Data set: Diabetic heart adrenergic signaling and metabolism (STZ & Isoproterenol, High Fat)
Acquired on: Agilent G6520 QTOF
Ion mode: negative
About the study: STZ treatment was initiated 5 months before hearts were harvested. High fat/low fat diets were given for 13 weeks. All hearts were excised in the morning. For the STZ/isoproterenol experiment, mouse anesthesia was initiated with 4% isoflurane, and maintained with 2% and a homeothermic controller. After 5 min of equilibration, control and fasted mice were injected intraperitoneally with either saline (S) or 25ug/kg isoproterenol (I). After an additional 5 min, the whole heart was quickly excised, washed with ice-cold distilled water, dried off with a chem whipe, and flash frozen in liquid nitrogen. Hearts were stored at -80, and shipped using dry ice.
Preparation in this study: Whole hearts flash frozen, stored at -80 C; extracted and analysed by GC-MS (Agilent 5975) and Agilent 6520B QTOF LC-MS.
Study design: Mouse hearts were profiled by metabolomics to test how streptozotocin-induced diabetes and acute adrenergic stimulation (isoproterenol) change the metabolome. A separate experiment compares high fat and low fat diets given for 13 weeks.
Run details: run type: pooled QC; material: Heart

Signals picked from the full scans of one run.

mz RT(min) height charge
408.266 17.04 8.5e2 -
249.025 17.10 9.1e2 -
345.074 17.15 1.3e3 -
274.039 17.15 1.1e3 -
983.964 17.19 1.6e3 -
388.116 17.22 9.0e2 -
174.946 17.24 9.6e2 -
470.239 17.25 1.1e3 -
463.253 17.25 1.0e3 -
155.938 17.25 8.7e2 -
327.006 17.27 1.1e3 -
441.113 17.30 1.0e3 -
473.258 17.35 8.9e2 -
279.219 17.40 1.8e3 -
461.254 17.42 1.9e3 -
248.960 17.42 8.6e2 -
463.248 17.44 1.0e3 -
194.898 17.45 1.8e3 -
501.247 17.50 8.9e2 -
603.938 17.57 1.2e3 -
194.896 17.68 1.9e3 -
390.237 17.68 9.2e2 -
310.888 17.72 1.1e3 -
116.952 17.72 9.4e2 -
156.937 17.75 8.7e2 -
435.269 17.77 9.5e2 -
447.255 17.80 1.2e3 -
173.947 17.82 1.1e3 -
268.888 17.82 9.6e2 -
247.030 17.83 1.5e3 -
174.947 17.83 1.1e3 -
488.262 17.83 9.7e2 -
274.040 17.85 9.8e2 -
194.900 17.88 1.7e3 -
463.247 17.90 8.8e2 -
287.898 17.95 1.4e3 -
196.893 17.98 1.4e3 -
336.884 18.00 9.5e2 -
217.074 18.03 2.1e3 -
203.056 18.03 1.5e3 -
208.923 18.05 4.8e3 -
173.948 18.08 1.1e3 -
433.278 18.10 3.2e3 -
194.897 18.10 1.8e3 -
229.071 18.13 3.2e3 -
462.252 18.13 9.3e2 -
281.235 18.17 1.5e3 -
239.023 18.17 1.5e3 -
807.958 18.18 1.6e3 -
434.279 18.18 1.1e3 -
408.265 18.18 9.3e2 -
463.252 18.21 1.0e3 -
304.046 18.21 8.8e2 -
463.017 18.23 9.8e2 -
210.920 18.26 2.5e3 -
447.045 18.26 1.9e3 -
252.042 18.28 3.4e3 -
253.037 18.30 4.0e3 -
364.873 18.30 1.5e3 -
352.066 18.31 1.5e3 -
307.063 18.31 8.6e2 -
214.903 18.33 1.6e3 -
281.033 18.35 1.2e3 -
233.912 18.36 3.5e3 -
268.887 18.36 1.0e3 -
320.061 18.38 1.4e3 -
245.101 18.41 2.2e3 -
272.870 18.41 8.6e2 -
310.887 18.43 1.5e3 -
366.968 18.43 1.4e3 -
177.024 18.43 9.9e2 -
112.981 18.45 2.8e3 -
243.088 18.45 1.2e3 -
350.996 18.46 2.2e3 -
194.900 18.46 1.8e3 -
231.085 18.46 1.7e3 -
233.018 18.46 1.4e3 -
291.073 18.48 1.5e3 -
315.028 18.50 3.9e3 -
156.936 18.50 8.9e2 -
234.910 18.51 3.3e3 -
275.095 18.51 8.5e2 -
288.896 18.53 3.6e3 -
407.263 18.53 3.1e3 -
292.878 18.53 2.7e3 -
263.099 18.53 1.2e3 -
309.087 18.58 1.9e3 -
377.119 18.58 1.3e3 -
291.080 18.61 1.0e3 -
251.047 18.61 9.1e2 -
336.882 18.63 1.1e3 -
233.061 18.65 1.7e3 -
231.055 18.66 3.4e3 -
261.062 18.66 2.2e3 -
116.955 18.66 1.1e3 -
170.036 18.66 9.7e2 -
161.833 18.66 9.2e2 -
145.050 18.66 8.9e2 -
449.272 18.68 1.4e3 -
159.835 18.68 9.4e2 -
144.059 18.68 8.6e2 -
128.027 18.70 1.7e3 -
218.055 18.71 4.3e3 -
71.009 18.71 3.1e3 -
205.060 18.71 2.2e3 -
365.973 18.71 1.1e3 -
434.278 18.73 1.0e3 -
156.020 18.75 1.4e3 -
635.096 18.75 9.9e2 1
322.032 18.75 9.9e2 -
203.052 18.76 3.2e3 -
194.897 18.76 1.4e3 -
114.012 18.78 2.9e3 -
88.035 18.80 1.8e3 -
156.023 18.80 1.7e3 -
112.033 18.80 9.9e2 -
629.104 18.81 2.3e3 1
217.093 18.81 8.8e2 -
628.032 18.83 4.8e3 -
644.004 18.83 2.4e3 1
461.249 18.83 1.6e3 1
174.944 18.83 1.2e3 -
161.036 18.84 3.1e3 -
191.045 18.84 1.2e3 -
82.061 18.88 4.2e3 -
145.043 18.88 3.4e3 -
126.048 18.88 2.7e3 -
250.992 18.88 2.6e3 -
177.030 18.88 1.5e3 -
103.033 18.89 1.6e3 -
131.026 18.89 1.5e3 -
211.045 18.89 1.3e3 -
226.004 18.89 1.2e3 -
159.057 18.89 9.6e2 -
379.054 18.89 9.4e2 -
225.057 18.89 8.5e2 -
536.047 18.91 1.7e3 -
413.098 18.91 1.2e3 -
564.043 18.91 1.1e3 -
477.058 18.91 1.0e3 -
173.072 18.94 2.6e3 -
138.981 18.94 1.4e3 -
288.027 18.94 1.1e3 -
313.955 18.96 2.1e3 -
157.002 18.96 1.7e3 -
240.991 18.96 1.1e3 -
300.035 18.98 3.9e3 -
238.981 18.98 1.2e3 -
315.952 18.99 1.6e3 -
201.101 18.99 9.3e2 -
600.088 19.01 4.2e3 1
278.024 19.01 3.5e3 -
136.977 19.01 1.8e3 -
72.988 19.01 1.2e3 -
158.005 19.01 1.2e3 -
190.961 19.01 1.1e3 -
159.001 19.03 4.0e3 -
235.979 19.03 3.3e3 -
572.059 19.03 1.9e3 -
170.960 19.03 1.7e3 -
542.048 19.03 1.3e3 -
154.986 19.04 4.4e3 -
565.026 19.04 2.9e3 1
174.958 19.04 1.9e3 -
74.019 19.04 1.2e3 -
215.117 19.04 1.1e3 -
535.014 19.04 8.8e2 -
152.949 19.04 8.8e2 -
138.978 19.11 1.3e3 -
447.256 19.11 9.8e2 -
463.252 19.13 9.9e2 -
461.252 19.16 2.1e3 -
147.021 19.18 4.4e3 1
598.012 19.19 2.2e3 1
395.071 19.19 2.0e3 -
560.269 19.19 9.8e2 -
568.043 19.19 9.4e2 -
582.040 19.21 4.9e3 1
261.025 19.23 2.4e3 -
194.986 19.23 1.8e3 -
316.957 19.23 1.2e3 -
146.037 19.23 1.2e3 -
240.989 19.23 9.8e2 -
338.051 19.24 3.3e3 -
481.085 19.24 1.2e3 -
250.988 19.24 9.5e2 -
231.013 19.26 4.8e3 -
286.955 19.26 3.3e3 -
392.929 19.26 1.9e3 1
354.046 19.26 1.0e3 -
243.016 19.28 3.3e3 -
462.926 19.28 2.9e3 1
288.953 19.28 1.7e3 -
348.931 19.28 1.5e3 -
309.087 19.28 1.4e3 -
310.997 19.28 8.9e2 -
480.991 19.29 2.1e3 -
444.917 19.29 1.7e3 -
410.946 19.29 1.5e3 -
332.968 19.29 1.3e3 -
